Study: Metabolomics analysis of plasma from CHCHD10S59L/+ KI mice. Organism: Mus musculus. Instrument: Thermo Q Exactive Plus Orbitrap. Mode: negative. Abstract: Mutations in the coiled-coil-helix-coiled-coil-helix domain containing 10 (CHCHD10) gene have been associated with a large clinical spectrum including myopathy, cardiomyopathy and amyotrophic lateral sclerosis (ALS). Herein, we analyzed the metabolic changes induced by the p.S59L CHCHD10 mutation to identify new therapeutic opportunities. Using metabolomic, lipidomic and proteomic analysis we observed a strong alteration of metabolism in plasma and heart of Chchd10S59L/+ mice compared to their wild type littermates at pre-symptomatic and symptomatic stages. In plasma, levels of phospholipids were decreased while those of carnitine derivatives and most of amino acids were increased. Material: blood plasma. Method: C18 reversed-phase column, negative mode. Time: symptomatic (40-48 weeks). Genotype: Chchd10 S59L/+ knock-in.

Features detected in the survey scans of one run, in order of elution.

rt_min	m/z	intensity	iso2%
4.55	118.926	2.5e5	-
4.55	113.925	1.8e5	-
4.55	285.910	2.2e5	-
4.59	233.931	2.9e5	-
4.61	113.925	2.1e5	-
4.63	308.099	2.0e5	-
4.66	117.018	2.5e5	-
4.68	118.926	2.3e5	-
4.69	227.894	2.1e5	-
4.72	118.926	2.5e5	-
4.72	113.925	2.2e5	-
4.74	159.859	2.4e5	-
4.74	117.055	2.8e5	-
4.74	125.872	1.6e5	-
4.75	215.868	7.8e5	-
4.75	157.862	3.8e5	-
4.76	219.845	1.9e5	-
4.77	217.865	4.9e5	-
4.78	118.926	2.4e5	-
4.78	113.925	2.2e5	-
4.80	113.925	2.1e5	-
4.82	118.926	2.5e5	-
4.86	113.925	2.2e5	-
4.86	261.979	1.6e5	-
4.86	117.055	5.4e5	-
4.88	118.926	2.5e5	-
4.88	159.065	1.9e5	-
4.88	119.034	3.1e5	-
4.90	117.018	2.7e5	-
4.91	309.110	6.3e5	-
4.94	118.926	2.4e5	-
4.96	236.930	1.8e5	-
4.96	118.926	2.7e5	-
4.96	146.938	2.1e5	-
4.98	371.092	1.5e5	-
4.99	113.925	2.5e5	-
5.00	236.093	1.9e5	-
5.01	326.125	8.2e5	3
5.01	164.071	3.3e5	-
5.01	119.034	2.7e5	-
5.07	119.034	2.9e5	-
5.07	411.124	2.4e5	-
5.08	146.960	2.3e5	-
5.08	118.926	2.8e5	-
5.09	117.018	2.4e5	-
5.14	118.926	2.7e5	-
5.15	287.089	6.8e5	-
5.15	241.083	9.2e5	2
5.15	277.060	1.9e5	34
5.15	289.051	1.7e5	-
5.17	117.018	2.2e5	-
5.18	118.926	2.7e5	-
5.19	132.867	2.2e5	-
5.24	118.926	2.8e5	-
5.26	187.061	5.0e5	-
5.26	119.034	3.3e5	-
5.26	61.987	3.2e5	-
5.26	136.891	3.0e5	-
5.27	394.011	5.1e5	-
5.27	552.096	3.0e5	-
5.27	118.926	2.9e5	-
5.27	117.918	2.2e5	-
5.27	407.173	6.7e5	5
5.27	429.155	5.1e5	-
5.27	333.041	4.7e5	-
5.27	338.947	3.2e5	65
5.27	261.042	2.9e5	36
5.27	336.950	2.6e5	-
5.27	351.014	1.9e5	-
5.27	337.977	1.5e5	-
5.28	116.049	4.4e5	-
5.28	287.044	4.4e5	9
5.28	357.021	2.0e5	-
5.28	339.058	2.0e5	-
5.28	144.923	8.4e5	-
5.29	118.926	2.8e5	-
5.29	352.065	4.4e5	9
5.29	113.925	3.4e5	-
5.33	194.045	9.5e5	-
5.34	206.046	1.6e5	-
5.39	219.845	1.8e5	-
5.40	301.057	4.4e5	-
5.41	118.926	2.6e5	-
5.42	213.004	2.5e5	-
5.45	197.808	1.9e5	-
5.45	261.979	1.7e5	-
5.46	118.926	2.7e5	-
5.47	231.932	3.5e5	-
5.47	90.932	2.2e5	-
5.48	230.103	2.0e5	-
5.48	195.810	1.5e5	-
5.48	207.836	5.8e5	-
5.48	118.926	2.6e5	-
5.48	159.859	2.1e5	-
5.50	157.862	3.4e5	-
5.50	414.097	1.6e5	36
5.50	205.839	5.7e5	-
5.51	190.928	2.5e5	-
5.55	118.926	2.5e5	-
5.57	496.100	1.6e5	33
5.57	118.926	2.6e5	-
5.59	414.097	7.0e5	30
5.59	125.023	2.4e5	-
5.60	118.926	2.7e5	-
5.63	410.070	2.0e5	-
5.63	195.077	1.5e5	-
5.65	119.034	3.1e5	-
5.65	286.091	2.2e5	-
5.66	184.061	5.3e5	-
5.68	209.834	1.9e5	-
5.70	176.038	6.3e5	-
5.73	118.926	2.7e5	-
5.74	357.083	4.6e5	-
5.75	411.124	2.5e5	-
5.76	230.103	1.5e5	-
5.76	102.956	1.8e5	-
5.79	109.065	2.9e5	-
5.79	153.055	2.1e5	-
5.79	117.918	1.7e5	-
5.79	171.066	1.6e5	-
5.81	365.136	7.4e5	-
5.81	119.034	3.3e5	-
5.82	203.082	2.1e5	-
5.87	189.076	2.0e5	-
5.87	125.872	1.6e5	-
5.87	119.034	3.2e5	-
5.87	118.926	2.9e5	-
5.88	297.157	2.5e5	-
5.89	215.868	7.4e5	-
5.89	122.893	3.9e5	-
5.91	113.925	3.6e5	-
5.91	162.838	1.7e5	-
5.92	200.092	9.8e5	-
5.92	217.865	4.8e5	-
5.94	118.926	2.9e5	-
5.95	395.194	5.4e5	-
5.95	120.044	2.7e5	-
5.98	160.841	1.8e5	-
5.99	287.017	2.5e5	-
5.99	118.926	2.8e5	-
6.00	117.918	2.2e5	-
6.02	187.061	2.5e5	-
6.02	249.038	2.5e5	-
6.03	175.097	2.5e5	-
6.03	328.163	2.9e5	-
6.05	270.121	3.2e5	-
6.06	202.108	1.5e5	-
6.09	118.926	3.0e5	-
6.13	382.101	1.5e5	-
6.13	118.926	2.6e5	-
6.14	118.926	2.9e5	-
6.15	119.034	2.9e5	-
6.17	236.048	2.1e5	-
6.17	118.926	2.7e5	-
6.20	270.121	3.7e5	-
6.20	118.926	3.0e5	-
6.21	118.926	2.9e5	-
6.22	119.034	3.0e5	-
6.24	101.060	5.0e5	-
6.24	168.066	2.6e5	-
6.25	131.070	2.1e5	-
6.26	146.053	4.2e5	-
6.27	259.130	5.6e5	-
6.27	207.114	2.5e5	-
6.28	119.034	3.0e5	-
6.28	146.960	2.9e5	-
6.28	103.039	1.9e5	-
6.28	202.108	5.2e5	-
6.30	118.926	2.8e5	-
6.30	180.030	1.8e5	-
6.31	118.926	2.6e5	-
6.32	229.003	1.7e5	-
6.32	289.974	2.9e5	-
6.33	167.032	8.3e5	-
6.33	118.926	2.5e5	-
6.35	158.081	1.6e5	-
6.35	118.926	2.9e5	-
6.38	224.129	1.6e5	-
6.38	136.871	3.3e5	-
6.38	118.926	2.8e5	-
6.39	128.958	1.5e5	-
6.39	144.045	5.2e5	-
6.42	119.034	3.0e5	-
6.42	118.926	2.8e5	-
6.43	185.045	2.2e5	-
6.44	169.014	3.1e5	-
6.46	134.874	2.8e5	-
6.46	118.926	2.7e5	-
6.46	292.167	1.7e5	-
6.46	190.054	4.9e5	-
6.47	180.861	1.7e5	-
6.47	117.918	2.4e5	-
6.49	118.926	2.6e5	-
6.50	281.112	2.1e5	-
6.51	222.077	4.0e5	-
6.51	171.066	1.5e5	-
6.52	119.034	3.1e5	-
6.53	285.183	1.5e5	-
6.54	118.926	2.6e5	-
6.55	118.926	2.6e5	-
